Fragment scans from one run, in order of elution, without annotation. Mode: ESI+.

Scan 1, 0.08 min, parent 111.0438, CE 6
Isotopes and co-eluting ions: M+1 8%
111.0433 100
111.0819 4

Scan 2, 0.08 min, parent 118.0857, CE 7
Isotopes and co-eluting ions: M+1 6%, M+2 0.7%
101.0199 1
118.0854 100

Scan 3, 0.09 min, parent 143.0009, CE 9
100.0352 31
100.9569 14
102.0129 21
102.8911 14
105.0318 43
110.9506 23
114.0264 52
127.0237 100

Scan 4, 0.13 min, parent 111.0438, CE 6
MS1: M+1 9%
110.0627 1
111.0436 100
111.0797 2

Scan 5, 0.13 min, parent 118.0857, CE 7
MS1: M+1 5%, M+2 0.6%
101.0164 1
118.0853 100

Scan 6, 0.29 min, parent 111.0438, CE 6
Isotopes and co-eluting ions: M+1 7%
110.0611 1
111.0438 100
111.0792 4

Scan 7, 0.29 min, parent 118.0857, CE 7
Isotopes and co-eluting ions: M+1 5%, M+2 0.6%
100.0183 1
118.0855 100

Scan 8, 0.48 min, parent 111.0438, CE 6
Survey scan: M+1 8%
110.0603 1
111.0438 100
111.0811 2

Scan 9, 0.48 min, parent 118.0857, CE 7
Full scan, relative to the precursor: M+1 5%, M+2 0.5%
101.0199 1
118.0855 100

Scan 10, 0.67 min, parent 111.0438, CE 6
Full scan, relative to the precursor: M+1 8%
111.0440 100
111.0809 8

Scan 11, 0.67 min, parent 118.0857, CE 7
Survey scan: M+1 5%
118.0855 100

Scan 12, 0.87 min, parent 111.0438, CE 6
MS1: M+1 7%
110.9745 1
111.0437 100
111.0824 3

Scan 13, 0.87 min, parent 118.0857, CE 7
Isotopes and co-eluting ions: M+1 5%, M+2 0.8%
101.0166 2
118.0853 100

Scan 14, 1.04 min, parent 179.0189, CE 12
100.0352 31
101.0357 7
101.9759 9
114.9457 4
117.9899 13
118.9855 100
119.9865 65
120.9835 43
123.0406 6
126.0137 7
141.0494 10
142.0459 52
143.0421 48
144.0424 22

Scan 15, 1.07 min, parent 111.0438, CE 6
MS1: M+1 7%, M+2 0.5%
110.0588 2
111.0072 2
111.0438 100
111.0882 1

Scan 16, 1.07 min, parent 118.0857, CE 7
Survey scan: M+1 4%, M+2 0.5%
118.0353 1
118.0853 100

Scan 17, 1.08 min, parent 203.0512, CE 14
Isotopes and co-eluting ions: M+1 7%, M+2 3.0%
126.9980 3
127.0237 2
170.0688 4
203.0511 100

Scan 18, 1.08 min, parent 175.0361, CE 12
116.9940 100
117.9960 7
118.9912 8

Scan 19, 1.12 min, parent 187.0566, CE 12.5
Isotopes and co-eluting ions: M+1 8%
120.0001 5
127.0269 2
128.0258 22
145.0824 6
187.0561 100

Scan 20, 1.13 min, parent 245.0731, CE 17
126.0487 1
134.0153 2
135.0034 1
143.0305 9
152.0219 2
177.0238 1
186.9113 2
187.0558 4
202.0666 3
203.0502 20
204.0535 1
205.0537 1
227.1004 1
245.0727 100

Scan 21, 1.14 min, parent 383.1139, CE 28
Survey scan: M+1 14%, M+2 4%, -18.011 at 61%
120.0034 16
135.0012 58
135.0235 10
138.9033 29
150.0145 18
162.0542 37
164.0243 38
202.9814 16
203.0504 100
219.0006 11
226.9745 18
258.9116 15
266.9092 15
323.1596 11

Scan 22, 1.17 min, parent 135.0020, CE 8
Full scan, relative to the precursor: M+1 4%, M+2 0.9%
119.3747 3
120.0521 9
135.0028 100

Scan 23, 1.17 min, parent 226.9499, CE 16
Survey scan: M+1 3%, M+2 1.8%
127.0229 100
128.9622 60
141.0130 38
158.9655 37
167.0558 40

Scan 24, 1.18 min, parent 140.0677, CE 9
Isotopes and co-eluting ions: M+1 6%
100.9572 2
140.0674 100

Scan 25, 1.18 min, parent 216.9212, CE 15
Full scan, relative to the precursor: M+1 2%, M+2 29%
104.9927 8
109.1364 5
113.1344 6
148.9331 9
157.0270 9
159.0494 100
175.1158 12
177.0590 58

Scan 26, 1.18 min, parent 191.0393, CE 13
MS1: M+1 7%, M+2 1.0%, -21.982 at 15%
134.0580 1
135.0002 1
173.0263 8
191.0390 100

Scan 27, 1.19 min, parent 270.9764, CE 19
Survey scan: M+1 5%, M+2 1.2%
104.9904 21
126.0443 8
135.0005 100
136.0048 13
141.1480 10
153.9741 24
175.0323 11
184.9076 4
197.1341 11
241.1897 6

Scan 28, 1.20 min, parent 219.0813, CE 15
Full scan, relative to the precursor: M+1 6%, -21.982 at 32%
112.9628 10
133.0369 14
143.0300 8
155.0382 20
159.0501 100
160.0520 34
177.0606 67
178.0632 11
203.0547 8
219.0812 58

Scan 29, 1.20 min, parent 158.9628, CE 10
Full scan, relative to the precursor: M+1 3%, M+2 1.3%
102.0128 93
113.0678 34
114.9830 100
115.0838 37
119.0287 65
127.0352 20
130.9786 51
143.0012 96

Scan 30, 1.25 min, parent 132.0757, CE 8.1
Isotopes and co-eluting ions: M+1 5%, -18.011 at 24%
104.9997 1
107.0866 1
114.0636 2
115.0493 1
116.0460 1
116.0707 1
132.0758 100

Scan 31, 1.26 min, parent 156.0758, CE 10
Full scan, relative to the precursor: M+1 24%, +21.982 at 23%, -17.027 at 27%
110.0703 100
139.0557 4
156.0762 18

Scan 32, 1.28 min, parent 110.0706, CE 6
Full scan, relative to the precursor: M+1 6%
109.0641 11
110.0706 100

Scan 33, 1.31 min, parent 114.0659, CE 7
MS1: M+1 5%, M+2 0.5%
114.0656 100
114.1256 1

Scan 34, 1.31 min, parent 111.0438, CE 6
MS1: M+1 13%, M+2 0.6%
110.0703 2
111.0433 100
111.0777 3
111.2972 1

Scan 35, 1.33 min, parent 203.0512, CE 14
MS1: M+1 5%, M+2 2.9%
102.0167 18
115.0240 15
118.0618 11
128.0108 11
132.0534 18
132.0775 12
143.0675 19
146.0585 100
146.9382 17
159.0907 31
170.0598 11
185.0691 8
188.0686 30
203.0492 68

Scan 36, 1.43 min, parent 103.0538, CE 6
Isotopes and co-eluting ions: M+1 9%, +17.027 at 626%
102.0447 5
102.0903 1
102.1260 3
103.0538 100

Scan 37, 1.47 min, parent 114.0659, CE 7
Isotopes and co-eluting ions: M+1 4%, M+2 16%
114.0657 100
114.0959 2

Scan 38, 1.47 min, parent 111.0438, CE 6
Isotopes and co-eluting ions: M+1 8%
111.0437 100
111.0786 5

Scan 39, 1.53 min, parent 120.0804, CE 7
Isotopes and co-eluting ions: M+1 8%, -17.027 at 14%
103.0539 14
120.0801 100

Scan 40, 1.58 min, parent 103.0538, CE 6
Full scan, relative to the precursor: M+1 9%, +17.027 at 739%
102.0451 8
102.0903 1
102.1248 5
103.0534 100

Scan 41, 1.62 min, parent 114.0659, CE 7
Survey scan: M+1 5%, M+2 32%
114.0659 100

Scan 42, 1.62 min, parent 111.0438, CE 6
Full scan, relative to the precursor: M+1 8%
110.0596 1
111.0438 100
111.0802 2

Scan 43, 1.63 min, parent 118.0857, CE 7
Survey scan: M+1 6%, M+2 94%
103.0537 11
118.0853 100

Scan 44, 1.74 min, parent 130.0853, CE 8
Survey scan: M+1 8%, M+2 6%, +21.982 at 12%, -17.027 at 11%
112.0748 3
112.9678 4
130.0856 100

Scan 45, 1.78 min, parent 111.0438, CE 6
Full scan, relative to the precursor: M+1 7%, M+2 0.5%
111.0436 100
111.0787 7

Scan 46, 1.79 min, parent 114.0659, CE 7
113.1058 9
113.9620 2
114.0656 100
114.0896 8

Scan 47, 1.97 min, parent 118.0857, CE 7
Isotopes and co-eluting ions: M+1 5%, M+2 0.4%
118.0860 100
118.1447 1

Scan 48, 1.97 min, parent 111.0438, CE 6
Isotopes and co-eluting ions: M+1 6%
110.0369 2
110.0592 1
111.0436 100
111.0809 3

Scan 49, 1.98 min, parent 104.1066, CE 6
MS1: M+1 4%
104.1065 100

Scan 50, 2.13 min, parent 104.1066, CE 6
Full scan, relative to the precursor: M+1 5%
104.1066 100

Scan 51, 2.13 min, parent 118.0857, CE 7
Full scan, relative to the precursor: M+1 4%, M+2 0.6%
116.9956 2
117.0556 2
118.0858 100

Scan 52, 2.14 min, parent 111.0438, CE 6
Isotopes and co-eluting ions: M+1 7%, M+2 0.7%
110.0552 2
111.0435 100
111.0804 1

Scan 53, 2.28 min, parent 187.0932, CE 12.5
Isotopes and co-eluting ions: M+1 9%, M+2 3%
103.0146 5
105.0320 5
108.0910 4
127.0230 5
128.0238 8
128.9627 5
129.0187 7
129.9952 4
143.0719 10
146.0591 7
152.1078 4
155.0079 4
170.0564 6
187.0927 100

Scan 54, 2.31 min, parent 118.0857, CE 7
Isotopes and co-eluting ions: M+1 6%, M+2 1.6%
118.0644 2
118.0856 100

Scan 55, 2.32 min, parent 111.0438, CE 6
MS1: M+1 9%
111.0438 100
111.0798 2

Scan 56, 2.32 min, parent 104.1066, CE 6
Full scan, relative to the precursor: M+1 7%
103.0532 3
104.0704 1
104.1066 100

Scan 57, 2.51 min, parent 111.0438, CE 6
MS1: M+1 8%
110.0667 3
111.0441 100
111.0780 6

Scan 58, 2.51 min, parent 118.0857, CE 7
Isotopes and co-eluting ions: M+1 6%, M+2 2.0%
101.0161 1
118.0858 100

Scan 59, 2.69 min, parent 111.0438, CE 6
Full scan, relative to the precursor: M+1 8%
111.0439 100
111.0807 8

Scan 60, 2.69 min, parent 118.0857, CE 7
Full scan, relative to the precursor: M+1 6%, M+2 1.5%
117.9975 2
118.0855 100

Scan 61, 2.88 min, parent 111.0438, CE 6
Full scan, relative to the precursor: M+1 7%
110.9906 2
111.0437 100
111.0770 4

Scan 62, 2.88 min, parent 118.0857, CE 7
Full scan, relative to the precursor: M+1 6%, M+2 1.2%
117.0656 3
118.0618 1
118.0856 100
118.1261 1

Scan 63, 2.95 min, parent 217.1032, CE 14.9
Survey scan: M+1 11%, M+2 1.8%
102.0528 2
114.9831 5
117.9899 1
118.9902 2
121.1008 3
131.0508 2
132.0866 1
135.0790 1
141.0378 2
151.0405 3
189.1229 1
217.1027 100

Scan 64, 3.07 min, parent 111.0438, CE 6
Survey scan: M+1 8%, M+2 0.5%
110.0771 1
111.0437 100
111.0808 3

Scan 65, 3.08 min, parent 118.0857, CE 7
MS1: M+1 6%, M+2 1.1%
101.1144 1
118.0855 100

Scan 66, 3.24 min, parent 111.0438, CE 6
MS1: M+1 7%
110.0365 1
111.0438 100
111.0797 6

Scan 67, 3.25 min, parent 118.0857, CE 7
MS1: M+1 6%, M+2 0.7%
101.0195 1
118.0854 100

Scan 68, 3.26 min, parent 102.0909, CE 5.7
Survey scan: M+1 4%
102.0523 2
102.0911 100
102.1281 10

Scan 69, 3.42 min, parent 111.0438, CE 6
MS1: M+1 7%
111.0439 100
111.0804 1
111.0880 1

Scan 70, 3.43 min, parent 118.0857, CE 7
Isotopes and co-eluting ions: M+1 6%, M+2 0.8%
117.0577 4
118.0655 13
118.0856 100

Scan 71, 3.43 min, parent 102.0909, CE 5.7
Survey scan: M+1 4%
102.0525 2
102.0909 100
102.1255 5

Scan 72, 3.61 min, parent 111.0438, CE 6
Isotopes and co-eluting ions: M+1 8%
110.0700 2
111.0436 100
111.0826 2

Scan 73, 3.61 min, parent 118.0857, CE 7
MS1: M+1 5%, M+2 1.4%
117.0672 3
118.0655 14
118.0855 100
118.1322 1

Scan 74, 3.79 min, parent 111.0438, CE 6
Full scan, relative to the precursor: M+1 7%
110.0607 3
111.0439 100
111.0774 7

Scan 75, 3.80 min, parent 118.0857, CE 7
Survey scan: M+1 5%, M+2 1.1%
116.0497 1
118.0855 100

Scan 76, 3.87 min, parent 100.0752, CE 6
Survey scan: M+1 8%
100.0389 2
100.0749 100

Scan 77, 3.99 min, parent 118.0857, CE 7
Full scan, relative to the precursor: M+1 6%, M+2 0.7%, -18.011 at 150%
100.0741 1
118.0856 100

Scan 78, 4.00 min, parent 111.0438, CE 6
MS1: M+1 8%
110.0595 2
110.0805 1
111.0438 100
111.0815 2

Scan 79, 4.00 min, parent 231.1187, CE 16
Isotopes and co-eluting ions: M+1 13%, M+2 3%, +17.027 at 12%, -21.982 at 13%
100.0736 3
107.0473 1
116.0692 1
116.9979 2
123.1172 1
136.9281 2
171.1151 1
172.0483 2
172.8750 1
177.0702 3
185.0680 1
189.0847 2
191.0491 1
231.1187 100

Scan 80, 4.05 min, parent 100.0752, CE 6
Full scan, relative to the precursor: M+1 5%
100.0750 100

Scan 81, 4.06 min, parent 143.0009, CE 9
100.0325 100
108.0712 10
110.0187 27
112.0959 13
114.9830 28
117.0684 94
126.0163 22
126.0541 5
143.0006 45

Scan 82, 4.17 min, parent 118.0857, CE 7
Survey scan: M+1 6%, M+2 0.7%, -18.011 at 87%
117.0661 1
118.0654 2
118.0855 100

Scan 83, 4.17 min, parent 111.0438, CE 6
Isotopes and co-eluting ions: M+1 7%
110.0556 1
111.0440 100
111.0777 3

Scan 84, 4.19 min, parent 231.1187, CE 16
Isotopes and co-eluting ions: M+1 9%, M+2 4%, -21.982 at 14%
116.9937 7
119.0834 4
128.0602 9
132.0815 2
141.1246 4
143.0877 10
151.1130 5
170.1506 3
180.9736 10
185.0929 6
187.0703 10
203.1168 5
214.1642 2
231.1185 100

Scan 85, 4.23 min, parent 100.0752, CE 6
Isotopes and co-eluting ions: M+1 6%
100.0752 100

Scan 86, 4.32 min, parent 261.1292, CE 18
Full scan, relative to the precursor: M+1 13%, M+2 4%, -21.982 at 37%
101.0094 2
106.0860 1
109.0991 1
111.0291 2
116.9957 1
122.1033 1
158.0579 2
173.0567 2
176.9574 1
183.0381 1
187.1079 1
191.0676 2
201.0538 2
261.1292 100

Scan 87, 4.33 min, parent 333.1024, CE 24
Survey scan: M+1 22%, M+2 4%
176.0197 2
230.0446 52
231.0500 3
243.0477 2
333.1024 100

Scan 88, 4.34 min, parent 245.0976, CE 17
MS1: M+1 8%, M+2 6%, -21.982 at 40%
108.0773 8
109.0707 7
118.0625 23
121.0652 8
121.1008 10
129.9927 11
136.0452 8
143.0719 7
144.0791 22
146.0582 70
170.0597 7
188.0700 100
227.0891 8
245.0974 83

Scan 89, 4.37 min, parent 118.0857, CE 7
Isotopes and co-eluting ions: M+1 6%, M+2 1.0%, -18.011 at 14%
117.0632 1
118.0852 100

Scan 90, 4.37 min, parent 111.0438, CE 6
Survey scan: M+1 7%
110.0590 2
111.0436 100
111.0806 4
111.3413 1

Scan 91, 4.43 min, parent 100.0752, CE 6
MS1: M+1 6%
100.0745 100
100.1118 3

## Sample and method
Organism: Homo sapiens
Mass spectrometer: Agilent 6550 QTOF
Clinical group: unexplained infertility
Method: RPLC positive mode
Material: follicular fluid
Sample: sample source: Follicular fluid; fertility status: UI
Dataset: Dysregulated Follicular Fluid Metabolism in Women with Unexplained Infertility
